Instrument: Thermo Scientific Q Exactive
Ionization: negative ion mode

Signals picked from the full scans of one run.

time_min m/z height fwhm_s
11.00 141.070 1.4e5 3
11.04 97.000 7.6e4 3
11.07 140.963 1.8e5 4
11.07 96.939 8.0e4 4
11.09 535.084 6.4e4 13
11.10 156.999 7.4e4 3
11.13 179.038 1.9e5 4
11.13 141.071 1.8e5 28
11.13 83.049 4.2e4 22
11.15 96.939 7.2e4 12
11.16 156.999 8.7e4 4
11.17 97.000 6.9e4 11
11.18 105.955 3.4e4 8
11.24 179.038 2.0e5 10
11.24 140.963 1.8e5 6
11.27 156.999 8.8e4 6
11.28 265.057 3.2e4 32
11.29 227.101 7.9e4 35
11.32 83.000 3.7e4 10
11.33 97.000 6.0e4 15
11.35 141.071 1.3e5 4
11.35 156.999 8.7e4 5
11.36 97.000 6.5e4 3
11.38 115.004 3.7e4 27
11.43 140.963 1.8e5 7
11.43 96.939 6.6e4 12
11.43 83.001 4.4e4 22
11.46 141.071 1.7e5 3
11.46 140.962 6.8e4 3
11.49 105.955 3.5e4 5
11.52 140.963 1.8e5 7
11.52 141.070 9.1e4 3
11.52 96.939 6.2e4 9
11.52 83.001 4.2e4 18
11.54 156.999 9.1e4 12
11.54 217.108 3.1e4 10
11.64 140.964 1.4e5 4
11.64 156.999 9.4e4 3
11.68 179.038 2.1e5 35
11.69 98.974 3.1e4 3
11.70 156.999 8.5e4 3
11.72 97.001 4.3e4 6
11.72 115.004 3.3e4 18
11.77 141.070 1.7e5 10
11.80 98.974 3.1e4 3
11.81 140.963 1.7e5 9
11.81 96.939 5.2e4 15
11.83 115.004 3.5e4 10
11.83 98.974 3.2e4 3
11.87 156.999 8.7e4 11
11.89 83.050 3.6e4 11
11.92 179.038 1.8e5 3
11.94 217.108 3.4e4 14
11.96 179.038 2.0e5 5
12.00 156.999 8.9e4 13
12.01 105.955 3.5e4 14
12.03 96.939 4.8e4 20
12.06 115.004 3.3e4 11
12.07 146.966 3.0e5 132
12.07 140.964 1.3e5 4
12.08 83.001 4.4e4 33
12.13 143.991 6.4e4 101
12.14 141.071 1.6e5 6
12.14 83.050 3.4e4 8
12.16 140.963 1.7e5 4
12.28 116.072 3.4e5 7
12.28 156.999 8.4e4 10
12.28 88.040 6.9e4 10
12.28 118.051 6.0e4 4
12.28 86.025 5.0e4 3
12.28 273.134 3.5e4 177
12.29 184.098 1.0e5 6
12.29 102.056 6.9e4 9
12.29 129.077 6.6e4 2
12.33 140.963 1.8e5 9
12.33 156.999 8.9e4 3
12.37 97.001 4.9e4 8
12.41 141.071 1.9e5 9
12.41 97.000 5.5e4 3
12.41 83.049 4.6e4 4
12.41 291.145 4.3e4 101
12.41 115.004 3.6e4 17
12.41 121.072 3.3e4 41
12.41 155.063 3.1e4 40
12.42 105.955 3.4e4 6
12.44 180.924 4.5e4 162
12.46 245.103 4.9e4 212
12.50 156.999 1.0e5 11
12.51 96.939 5.5e4 17
12.51 217.108 3.5e4 21
12.55 177.077 3.8e4 193
12.55 136.863 3.2e4 7
12.58 281.249 6.3e4 10
12.58 303.233 3.7e4 6
12.58 279.233 3.1e4 4
12.59 140.964 1.9e5 3
12.59 282.958 9.3e4 131
12.59 105.955 3.3e4 4
12.64 140.963 2.1e5 6
12.64 202.026 6.0e4 47
12.64 83.001 4.7e4 28
12.64 120.987 3.1e4 39
12.65 136.863 3.1e4 4
12.66 223.020 1.7e5 158
12.66 156.999 8.6e4 9
12.66 184.098 8.1e4 22
12.66 203.023 6.9e4 57
12.68 218.006 9.8e4 100
12.69 105.955 3.3e4 7
12.71 83.049 4.5e4 24
12.76 141.070 1.8e5 2
12.77 179.038 2.2e5 46
12.77 130.061 1.3e5 21
12.77 143.916 1.3e5 43
12.77 260.976 1.0e5 179
12.77 269.212 7.2e4 4
12.77 246.981 6.1e4 92
12.77 205.072 6.0e4 39
12.77 299.006 5.6e4 35
12.77 299.202 5.4e4 15
12.77 271.228 4.2e4 12
12.77 118.051 3.8e4 16
12.77 220.996 3.8e4 37
12.77 131.091 3.5e4 24
12.77 289.129 3.5e4 186
12.77 121.072 3.4e4 36
12.77 364.961 3.3e4 43
12.79 174.992 1.9e5 113
12.80 204.971 6.0e4 86
12.81 99.926 1.6e5 59
12.82 140.964 1.8e5 7
12.82 161.046 1.1e5 48
12.84 141.070 1.4e5 6
12.84 132.982 3.5e4 41
12.87 115.004 7.3e4 22
12.87 177.040 4.9e4 19
12.87 105.955 3.4e4 9
12.88 203.056 4.6e4 32
12.90 103.004 3.4e5 19
12.90 179.038 1.9e5 7
12.90 189.041 5.0e4 12
12.92 148.033 4.0e4 19
12.93 98.972 4.5e4 11
12.95 175.025 4.8e4 12
12.96 205.035 3.2e4 11
12.98 140.963 1.6e5 7
12.98 83.001 3.9e4 8
12.99 96.939 8.9e4 6
12.99 154.940 3.9e4 39
12.99 173.009 3.2e4 27
13.00 195.906 1.4e5 23
13.00 196.976 4.5e4 9
13.01 98.956 3.2e4 11
13.02 158.939 1.9e5 29
13.02 134.895 1.4e5 22
13.02 117.929 9.3e4 26
13.02 196.895 7.1e4 17
13.02 236.953 5.5e4 27
13.02 136.892 4.7e4 18
13.02 192.911 4.5e4 22
13.02 115.921 4.4e4 22
13.03 97.000 8.5e4 5
13.04 111.009 2.7e5 22
13.04 159.939 4.4e4 19
13.05 156.999 1.1e5 24
13.06 294.993 1.3e5 18
13.06 114.934 4.4e4 24
13.07 141.071 1.5e5 13
13.07 83.049 3.7e4 24
13.09 193.024 4.7e4 19
13.10 194.946 1.9e5 27
13.10 96.939 9.3e4 4
13.10 176.936 9.2e4 26
13.10 198.918 4.8e4 28
13.10 336.888 4.2e4 19
13.10 194.030 3.6e4 19
13.10 314.906 3.5e4 23
13.10 78.936 3.3e4 3
13.10 293.997 3.2e4 21
13.11 140.963 1.5e5 5
13.11 156.999 1.1e5 5
13.12 174.947 2.9e5 30
13.12 98.974 5.5e4 42
13.13 97.000 9.3e4 8
13.13 155.063 3.9e4 21
13.13 78.981 3.2e4 19
13.16 159.965 6.6e4 26
13.19 96.939 9.0e4 7
13.19 83.001 3.7e4 29
13.19 78.936 3.1e4 19
13.20 140.963 1.5e5 4
13.21 141.070 1.3e5 13
13.21 115.004 3.6e4 69
13.24 97.000 8.3e4 9
13.33 96.939 7.2e4 14
13.33 154.941 3.6e4 13
13.33 83.001 3.2e4 6
13.36 140.963 1.5e5 7
13.37 156.999 1.2e5 11
13.44 98.025 3.0e5 4
13.44 116.035 1.7e5 4
13.44 130.051 9.8e4 3
13.44 92.034 8.3e4 3
13.44 118.051 6.9e4 4
13.44 158.082 5.4e4 4
13.44 144.067 5.2e4 4
13.44 83.049 4.4e4 18
13.44 127.015 4.2e4 7
13.44 83.001 4.0e4 3
13.48 96.939 6.0e4 8
13.54 140.963 1.5e5 8
13.54 154.940 4.1e4 10
13.59 97.001 5.1e4 8
13.59 155.064 3.8e4 8
13.59 83.049 3.3e4 6
13.63 140.963 1.5e5 4
13.66 140.963 1.3e5 4
13.66 96.939 4.9e4 6
13.66 154.939 3.8e4 6
13.66 83.001 3.5e4 4
13.70 96.939 5.4e4 10
13.70 154.940 4.1e4 10
13.70 83.001 3.7e4 11
13.73 141.071 1.5e5 3
13.74 179.038 2.5e5 70
13.77 141.071 1.5e5 12
13.78 171.139 1.1e5 166
13.80 115.077 1.4e5 167
13.84 140.964 1.2e5 3
13.85 141.071 1.5e5 4
13.89 96.939 4.9e4 9
13.89 154.940 4.1e4 6
13.96 154.940 4.1e4 4
13.97 140.963 1.5e5 10
13.99 97.001 4.6e4 8
13.99 105.955 3.1e4 8
14.00 96.939 4.5e4 6
14.00 83.001 3.5e4 6
14.02 140.964 1.4e5 8
14.02 155.064 3.9e4 9
14.05 141.070 1.4e5 9
14.10 83.001 3.5e4 10
14.16 141.071 1.4e5 3
14.20 156.999 1.4e5 72
14.21 140.963 1.3e5 5
14.24 141.071 1.5e5 5
14.26 116.035 2.3e5 3
14.26 92.034 1.4e5 3
14.26 130.051 1.1e5 3
14.26 90.028 9.6e4 3
14.26 144.067 8.2e4 3
14.26 158.082 7.5e4 3
14.26 118.051 7.2e4 3
14.26 153.017 6.1e4 3
14.26 72.993 5.7e4 3
14.26 303.233 4.3e4 3
14.26 83.050 4.2e4 3
14.26 127.015 4.2e4 4
14.26 116.973 4.1e4 3
14.26 88.998 4.1e4 4
14.26 172.098 3.8e4 3
14.26 102.020 3.3e4 4
14.27 140.963 1.7e5 4
14.28 96.939 4.4e4 20
14.28 154.940 4.2e4 20
14.34 140.964 1.4e5 3
14.34 155.064 3.5e4 6
14.40 83.001 3.6e4 20
14.49 141.071 1.4e5 3
14.54 141.071 1.6e5 10
14.57 140.963 1.5e5 4
14.57 154.940 4.3e4 7
14.63 111.020 3.5e5 3
14.63 116.035 2.0e5 3
14.63 130.051 1.2e5 3
14.63 92.034 1.0e5 3
14.63 124.052 9.8e4 3
14.63 118.051 8.6e4 3
14.63 144.067 8.4e4 3
14.63 158.082 6.5e4 3
14.63 127.015 3.9e4 4
14.63 172.098 3.8e4 3
14.63 102.020 3.3e4 4
14.63 89.051 3.2e4 3
14.65 83.049 4.5e4 5
14.66 141.071 1.5e5 4
14.68 140.963 1.5e5 8
14.68 96.939 4.1e4 38
14.78 140.964 1.3e5 3
14.78 246.981 4.8e4 126
14.78 154.941 3.7e4 11
14.78 96.939 3.3e4 11
14.81 204.971 5.4e4 125
14.92 156.999 1.3e5 30
14.93 143.991 6.2e4 122
15.00 140.964 1.2e5 3
15.02 141.071 1.3e5 9
15.02 155.064 3.7e4 9
15.02 97.001 3.3e4 16
15.02 96.939 3.2e4 15
15.08 198.954 6.5e4 179
15.13 280.957 3.8e4 127
15.14 116.035 2.4e5 3
15.14 105.017 2.0e5 3
15.14 130.051 1.6e5 3
15.14 124.052 1.2e5 3
15.14 144.067 1.1e5 3
15.14 104.021 1.0e5 3
15.14 158.082 9.3e4 3
15.14 92.035 9.0e4 3
15.14 118.051 8.1e4 3
15.14 269.212 7.8e4 3
15.14 72.993 5.9e4 3
15.14 172.098 5.5e4 3
15.14 135.051 5.4e4 4
15.14 271.228 5.0e4 3
15.14 165.038 4.8e4 3
15.14 127.015 3.7e4 4
15.14 141.030 3.5e4 6
15.14 102.020 3.2e4 3
15.23 140.964 9.4e4 5
15.26 156.999 1.3e5 9
15.29 98.025 2.5e5 3
15.29 116.035 1.5e5 3
15.29 130.051 9.1e4 3
15.29 92.034 6.9e4 3
15.29 83.001 4.9e4 4
15.29 77.015 4.3e4 4
15.29 76.012 3.1e4 4
15.33 129.092 6.5e4 119
15.35 156.999 1.2e5 7
15.36 181.009 6.9e4 125
15.37 293.176 3.4e5 2
15.37 158.082 1.3e5 2
15.37 271.228 1.1e5 2
15.37 173.082 1.0e5 17
15.37 172.098 8.9e4 2
15.37 224.166 8.4e4 2
15.37 221.155 7.1e4 4
15.37 155.108 4.0e4 2
15.37 201.150 4.0e4 4
15.37 217.108 3.9e4 8
15.37 186.113 3.7e4 6
15.37 253.145 3.5e4 4
15.37 147.066 3.1e4 18
15.38 140.963 1.7e5 10
15.38 141.071 1.5e5 6
15.38 134.865 6.4e4 23
15.38 154.940 4.3e4 11
15.39 115.004 4.3e4 19
15.41 127.997 6.1e4 14
15.41 213.015 5.4e4 303
15.41 172.098 5.3e4 3
15.42 175.061 8.4e4 26
15.43 165.019 1.3e5 27
15.43 156.999 1.2e5 3
15.43 105.955 4.0e4 13
15.44 141.071 1.8e5 6
15.44 240.871 3.4e4 15
15.45 224.803 4.2e4 18
15.46 132.868 1.1e5 26
15.46 134.866 6.1e4 13
15.46 173.957 5.6e4 71
15.46 221.067 3.7e4 29
15.46 116.973 3.4e4 9
15.47 154.947 2.4e5 99
15.47 196.994 6.3e4 54
15.47 202.026 5.3e4 20
15.49 115.004 5.9e4 5
15.49 299.006 3.3e4 14
15.51 140.963 1.7e5 13
15.51 505.988 3.5e4 16
15.51 278.000 3.2e4 15
15.52 96.939 6.7e4 5
15.53 82.041 3.2e5 2
15.53 95.025 3.0e5 2
15.53 126.056 2.5e5 2
15.53 113.061 1.7e5 2
15.53 106.041 1.6e5 2
15.53 87.020 1.5e5 2
15.53 99.045 1.4e5 3
15.53 137.036 1.4e5 11
15.53 124.040 1.4e5 3
15.53 118.041 1.2e5 12
15.53 144.045 1.1e5 2
15.53 118.051 1.1e5 2
15.53 97.066 9.0e4 7
15.53 241.108 6.9e4 2
15.53 110.036 6.7e4 3
15.53 116.044 6.3e4 44
15.53 92.025 6.1e4 2
15.53 127.051 5.9e4 24
15.53 305.161 5.3e4 10
15.53 138.056 5.1e4 2
15.53 95.050 4.7e4 2
15.53 139.077 4.4e4 13
15.53 115.051 4.1e4 15
15.53 125.055 3.8e4 2
15.53 166.062 3.5e4 2
15.53 153.031 3.4e4 10
